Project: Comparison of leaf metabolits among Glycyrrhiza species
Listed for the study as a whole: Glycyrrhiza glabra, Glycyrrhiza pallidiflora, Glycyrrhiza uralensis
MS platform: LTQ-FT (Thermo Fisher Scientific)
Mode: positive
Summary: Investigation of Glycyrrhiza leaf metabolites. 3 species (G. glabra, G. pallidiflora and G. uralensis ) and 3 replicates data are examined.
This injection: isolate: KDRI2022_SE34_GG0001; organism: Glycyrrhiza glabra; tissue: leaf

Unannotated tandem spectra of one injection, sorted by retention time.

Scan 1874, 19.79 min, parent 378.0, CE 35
mass/charge & Int. [%] \\
309.9 & 100.0 \\

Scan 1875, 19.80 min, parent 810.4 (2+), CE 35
mass/charge & Int. [%] \\
736.6 & 100.0 \\
680.1 & 51.0 \\
788.1 & 17.6 \\
1164.5 & 16.6 \\
722.6 & 13.1 \\
1165.5 & 8.6 \\
737.5 & 8.0 \\
665.9 & 7.7 \\
793.1 & 7.4 \\
1065.5 & 6.9 \\
666.6 & 6.0 \\
1221.5 & 5.6 \\
727.7 & 5.3 \\
681.0 & 5.0 \\
1222.6 & 4.2 \\
994.4 & 3.9 \\
1066.5 & 3.8 \\
801.6 & 3.7 \\
308.3 & 2.7 \\
794.0 & 2.7 \\
671.4 & 2.4 \\
789.1 & 2.2 \\

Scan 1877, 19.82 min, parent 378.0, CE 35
mass/charge & Int. [%] \\
310.0 & 100.0 \\

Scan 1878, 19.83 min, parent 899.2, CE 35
mass/charge & Int. [%] \\
608.9 & 100.0 \\
423.2 & 41.3 \\
441.1 & 37.7 \\
595.1 & 26.8 \\
591.0 & 26.0 \\
413.1 & 24.4 \\
287.1 & 14.5 \\
453.0 & 14.2 \\
573.1 & 13.2 \\
405.2 & 10.1 \\
435.2 & 9.5 \\
465.1 & 8.6 \\
731.2 & 7.7 \\
275.1 & 7.3 \\
305.2 & 7.2 \\
610.1 & 6.9 \\
483.2 & 4.8 \\
443.1 & 4.5 \\
425.1 & 4.4 \\
713.0 & 4.3 \\
263.1 & 4.0 \\
611.1 & 3.6 \\

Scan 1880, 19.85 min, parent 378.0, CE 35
mass/charge & Int. [%] \\
310.0 & 100.0 \\

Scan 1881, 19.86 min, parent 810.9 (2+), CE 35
mass/charge & Int. [%] \\
736.4 & 100.0 \\
680.1 & 83.8 \\
737.0 & 77.1 \\
788.1 & 29.5 \\
1164.5 & 28.9 \\
1165.6 & 15.7 \\
665.8 & 14.0 \\
723.0 & 13.3 \\
722.4 & 13.2 \\
793.6 & 12.9 \\
1065.5 & 12.7 \\
666.5 & 12.2 \\
1221.6 & 11.3 \\
994.5 & 7.9 \\
727.7 & 7.1 \\
1222.6 & 6.8 \\
680.9 & 6.8 \\
1066.5 & 6.4 \\
792.8 & 4.9 \\
788.9 & 4.3 \\
802.0 & 4.1 \\
308.2 & 3.9 \\

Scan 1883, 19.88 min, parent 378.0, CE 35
mass/charge & Int. [%] \\
310.0 & 100.0 \\

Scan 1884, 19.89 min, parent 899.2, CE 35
mass/charge & Int. [%] \\
609.0 & 100.0 \\
423.1 & 48.8 \\
441.0 & 41.8 \\
595.0 & 29.2 \\
591.0 & 23.8 \\
413.2 & 21.1 \\
608.3 & 18.1 \\
453.2 & 15.3 \\
287.2 & 14.8 \\
573.2 & 13.9 \\
465.2 & 11.6 \\
275.2 & 10.6 \\
405.2 & 10.3 \\
435.1 & 9.3 \\
731.1 & 8.3 \\
305.1 & 7.2 \\
263.1 & 5.2 \\
443.1 & 5.1 \\
713.1 & 4.8 \\
610.2 & 4.7 \\
483.1 & 4.4 \\
479.2 & 4.1 \\

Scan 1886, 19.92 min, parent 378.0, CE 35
mass/charge & Int. [%] \\
310.0 & 100.0 \\

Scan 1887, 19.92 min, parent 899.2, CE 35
mass/charge & Int. [%] \\
609.0 & 100.0 \\
441.1 & 41.6 \\
423.2 & 41.5 \\
595.0 & 28.4 \\
591.0 & 27.4 \\
608.3 & 21.2 \\
413.1 & 18.2 \\
287.1 & 14.8 \\
453.1 & 14.3 \\
573.1 & 13.8 \\
435.2 & 12.6 \\
405.2 & 11.3 \\
465.2 & 8.9 \\
275.2 & 8.7 \\
305.2 & 8.0 \\
610.1 & 7.8 \\
731.1 & 7.3 \\
443.1 & 6.0 \\
483.1 & 5.6 \\
353.2 & 5.3 \\
479.1 & 5.2 \\
713.2 & 4.6 \\

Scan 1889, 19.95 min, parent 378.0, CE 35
mass/charge & Int. [%] \\
310.0 & 100.0 \\

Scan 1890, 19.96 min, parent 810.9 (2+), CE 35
mass/charge & Int. [%] \\
736.6 & 100.0 \\
679.8 & 33.4 \\
680.5 & 25.8 \\
788.2 & 18.3 \\
1164.5 & 18.1 \\
722.7 & 14.9 \\
666.0 & 14.2 \\
1165.6 & 10.1 \\
1221.6 & 8.3 \\
793.7 & 8.1 \\
1065.5 & 7.7 \\
737.4 & 7.5 \\
727.8 & 5.0 \\
1222.5 & 4.9 \\
1066.5 & 4.5 \\
994.4 & 4.3 \\
792.9 & 3.7 \\
801.7 & 3.5 \\
308.2 & 2.7 \\
538.3 & 2.3 \\

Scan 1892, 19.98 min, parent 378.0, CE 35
mass/charge & Int. [%] \\
309.9 & 100.0 \\

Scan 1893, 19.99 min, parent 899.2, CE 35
mass/charge & Int. [%] \\
608.8 & 100.0 \\
423.1 & 36.0 \\
441.1 & 31.9 \\
595.0 & 26.1 \\
591.0 & 18.4 \\
610.1 & 18.1 \\
413.1 & 15.5 \\
287.2 & 13.9 \\
573.1 & 12.1 \\
453.2 & 11.7 \\
435.1 & 8.9 \\
465.2 & 8.8 \\
305.1 & 8.7 \\
353.2 & 7.4 \\
731.2 & 6.8 \\
593.1 & 6.3 \\
405.1 & 6.2 \\
611.2 & 6.1 \\
443.1 & 5.9 \\
275.1 & 5.2 \\
479.0 & 5.1 \\
425.2 & 4.3 \\

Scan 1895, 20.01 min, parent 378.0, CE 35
mass/charge & Int. [%] \\
310.0 & 100.0 \\

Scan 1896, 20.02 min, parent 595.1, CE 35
mass/charge & Int. [%] \\
443.0 & 100.0 \\
425.2 & 35.2 \\
317.0 & 32.5 \\
291.1 & 26.3 \\
427.1 & 22.2 \\
287.1 & 21.4 \\
275.1 & 15.5 \\
299.1 & 14.7 \\
305.1 & 14.4 \\
409.2 & 12.0 \\
451.2 & 11.3 \\
469.0 & 11.2 \\
577.1 & 10.2 \\
263.1 & 6.6 \\
455.1 & 5.8 \\
303.2 & 3.9 \\
434.2 & 2.8 \\
437.2 & 2.5 \\

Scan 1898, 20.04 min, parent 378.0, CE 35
mass/charge & Int. [%] \\
310.0 & 100.0 \\

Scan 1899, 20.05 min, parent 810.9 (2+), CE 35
mass/charge & Int. [%] \\
736.6 & 100.0 \\
680.1 & 56.1 \\
1164.5 & 17.8 \\
722.6 & 16.3 \\
666.1 & 15.0 \\
737.4 & 13.9 \\
787.9 & 12.1 \\
1165.6 & 10.4 \\
1065.5 & 8.5 \\
788.6 & 8.1 \\
793.2 & 7.7 \\
1221.6 & 7.3 \\
681.0 & 5.7 \\
994.4 & 5.1 \\
801.6 & 4.8 \\
1222.5 & 4.7 \\
727.6 & 4.5 \\
1066.6 & 4.5 \\
794.0 & 3.3 \\
439.2 & 2.4 \\
456.2 & 2.2 \\

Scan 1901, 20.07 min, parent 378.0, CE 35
mass/charge & Int. [%] \\
310.0 & 100.0 \\

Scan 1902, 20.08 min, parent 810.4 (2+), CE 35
mass/charge & Int. [%] \\
736.6 & 100.0 \\
680.1 & 49.9 \\
788.1 & 18.8 \\
1164.5 & 17.7 \\
722.6 & 14.0 \\
666.1 & 12.9 \\
1165.5 & 9.1 \\
793.2 & 8.2 \\
1065.5 & 7.7 \\
1221.5 & 7.7 \\
737.5 & 6.6 \\
727.7 & 5.1 \\
994.4 & 4.4 \\
1066.5 & 4.1 \\
801.6 & 3.9 \\
1222.6 & 3.8 \\
681.0 & 3.7 \\
794.0 & 2.9 \\
308.2 & 2.8 \\
1166.6 & 2.1 \\
456.1 & 2.0 \\

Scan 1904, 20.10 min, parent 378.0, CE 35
mass/charge & Int. [%] \\
309.9 & 100.0 \\

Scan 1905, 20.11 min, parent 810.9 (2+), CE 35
mass/charge & Int. [%] \\
736.4 & 100.0 \\
737.0 & 76.5 \\
679.8 & 49.5 \\
680.5 & 42.7 \\
788.1 & 31.4 \\
1164.5 & 30.8 \\
722.7 & 26.0 \\
666.1 & 22.7 \\
1165.5 & 15.5 \\
1065.5 & 14.7 \\
793.3 & 12.3 \\
1221.6 & 12.2 \\
994.4 & 7.7 \\
1222.6 & 7.4 \\
728.1 & 7.0 \\
1066.5 & 6.2 \\
801.6 & 5.0 \\
794.1 & 4.7 \\
308.3 & 4.2 \\
727.3 & 3.6 \\
666.9 & 3.4 \\
538.2 & 3.3 \\

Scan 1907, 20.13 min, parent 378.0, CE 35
mass/charge & Int. [%] \\
310.0 & 100.0 \\

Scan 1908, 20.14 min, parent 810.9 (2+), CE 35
mass/charge & Int. [%] \\
737.0 & 100.0 \\
736.3 & 99.3 \\
679.8 & 55.5 \\
680.5 & 46.7 \\
788.1 & 34.3 \\
1164.5 & 30.2 \\
666.1 & 24.1 \\
722.6 & 23.3 \\
1165.6 & 17.1 \\
1065.5 & 15.8 \\
793.1 & 14.4 \\
1221.5 & 12.8 \\
727.7 & 10.0 \\
1222.6 & 8.3 \\
994.5 & 7.2 \\
1066.5 & 6.7 \\
788.9 & 5.4 \\
801.6 & 5.2 \\
308.2 & 5.2 \\
666.9 & 4.0 \\
456.3 & 3.7 \\
793.9 & 3.7 \\

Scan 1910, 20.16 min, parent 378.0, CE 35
mass/charge & Int. [%] \\
310.0 & 100.0 \\

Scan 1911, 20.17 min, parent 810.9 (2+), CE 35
mass/charge & Int. [%] \\
736.4 & 100.0 \\
680.1 & 85.0 \\
737.0 & 74.7 \\
788.1 & 31.7 \\
1164.5 & 26.9 \\
722.6 & 26.4 \\
666.1 & 23.4 \\
1165.6 & 17.9 \\
793.2 & 15.5 \\
1221.5 & 12.9 \\
1065.5 & 12.8 \\
727.7 & 8.3 \\
1222.5 & 7.8 \\
801.7 & 7.4 \\
681.1 & 7.0 \\
994.4 & 6.9 \\
1066.5 & 6.4 \\
794.0 & 5.8 \\
308.3 & 4.3 \\
728.5 & 4.0 \\
439.2 & 3.2 \\
1166.6 & 3.0 \\

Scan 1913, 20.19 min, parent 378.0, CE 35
mass/charge & Int. [%] \\
310.0 & 100.0 \\

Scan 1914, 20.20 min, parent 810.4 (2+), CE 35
mass/charge & Int. [%] \\
736.6 & 100.0 \\
679.8 & 29.4 \\
680.4 & 26.4 \\
1164.5 & 17.2 \\
722.7 & 14.0 \\
787.9 & 10.8 \\
788.6 & 10.3 \\
665.9 & 9.3 \\
793.2 & 9.2 \\
737.4 & 8.7 \\
1165.6 & 8.2 \\
1221.6 & 7.7 \\
1065.5 & 7.0 \\
666.5 & 6.9 \\
727.8 & 4.8 \\
994.4 & 4.7 \\
1222.6 & 4.1 \\
1066.5 & 3.7 \\
801.7 & 3.3 \\
793.9 & 2.9 \\
1166.6 & 2.1 \\
538.4 & 2.1 \\

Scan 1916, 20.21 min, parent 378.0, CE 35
mass/charge & Int. [%] \\
309.9 & 100.0 \\

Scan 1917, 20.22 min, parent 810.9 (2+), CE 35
mass/charge & Int. [%] \\
736.4 & 100.0 \\
737.0 & 71.1 \\
679.9 & 51.6 \\
680.5 & 36.5 \\
1164.5 & 28.0 \\
788.1 & 25.4 \\
666.1 & 22.2 \\
722.6 & 21.8 \\
1165.6 & 14.9 \\
1065.5 & 12.2 \\
1221.5 & 11.5 \\
793.6 & 10.3 \\
1222.6 & 8.1 \\
727.7 & 7.2 \\
1066.5 & 6.4 \\
792.9 & 6.4 \\
994.5 & 6.2 \\
801.7 & 5.8 \\
308.3 & 3.8 \\
456.3 & 3.0 \\
667.0 & 3.0 \\
538.3 & 3.0 \\
